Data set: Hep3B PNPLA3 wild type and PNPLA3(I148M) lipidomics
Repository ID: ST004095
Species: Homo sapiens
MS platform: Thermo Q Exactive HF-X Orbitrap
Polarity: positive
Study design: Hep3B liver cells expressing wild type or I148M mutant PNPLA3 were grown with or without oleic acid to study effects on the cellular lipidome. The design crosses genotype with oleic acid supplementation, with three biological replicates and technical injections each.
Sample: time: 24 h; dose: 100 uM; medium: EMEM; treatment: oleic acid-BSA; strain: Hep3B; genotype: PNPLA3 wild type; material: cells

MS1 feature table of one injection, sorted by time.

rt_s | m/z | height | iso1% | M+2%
1214 | 841.5835 | 6.4e6 | - | -
1214 | 1635.5226 | 5.4e6 | - | -
1214 | 857.7588 | 3.3e6 | - | -
1215 | 882.4020 | 7.3e6 | 56 | -
1215 | 867.2662 | 6.7e6 | - | -
1215 | 856.0489 | 6.3e6 | - | -
1215 | 875.8668 | 6.3e6 | - | -
1215 | 875.6882 | 6.3e6 | - | -
1215 | 868.2591 | 4.5e6 | - | -
1215 | 842.5749 | 4.2e6 | - | -
1215 | 857.0627 | 4.1e6 | - | -
1215 | 828.7116 | 4.0e6 | - | -
1215 | 218.6922 | 3.5e6 | - | -
1215 | 212.1885 | 3.3e6 | - | -
1215 | 218.6981 | 2.7e6 | - | -
1215 | 212.4394 | 3.3e6 | - | -
1215 | 1680.3739 | 3.2e6 | - | -
1215 | 829.7020 | 2.6e6 | - | -
1216 | 978.8390 | 4.3e6 | - | -
1216 | 1710.5374 | 3.7e6 | - | -
1216 | 212.1940 | 2.7e6 | - | -
1217 | 827.7105 | 6.1e6 | - | -
1217 | 831.7410 | 3.1e6 | - | -
1217 | 1659.4489 | 3.0e6 | - | -
1217 | 905.7999 | 2.8e6 | - | -
1218 | 1808.5749 | 2.6e6 | - | -
1219 | 886.7842 | 6.9e6 | 85 | -
1219 | 1781.5553 | 3.0e6 | - | -
1219 | 1685.4653 | 2.8e6 | - | -
1219 | 225.1961 | 1.7e6 | - | -
1219 | 225.4528 | 1.2e6 | - | -
1220 | 854.7270 | 6.7e6 | - | -
1220 | 931.8150 | 4.2e6 | - | -
1221 | 860.7696 | 3.3e6 | 75 | -
1221 | 1736.4961 | 2.9e6 | 94 | -
1221 | 884.7777 | 1.9e6 | - | -
1222 | 1002.8487 | 7.3e6 | 70 | -
1222 | 1693.5221 | 6.2e6 | 134 | 70
1222 | 896.7191 | 2.8e6 | - | -
1223 | 1028.8618 | 5.0e6 | 51 | -
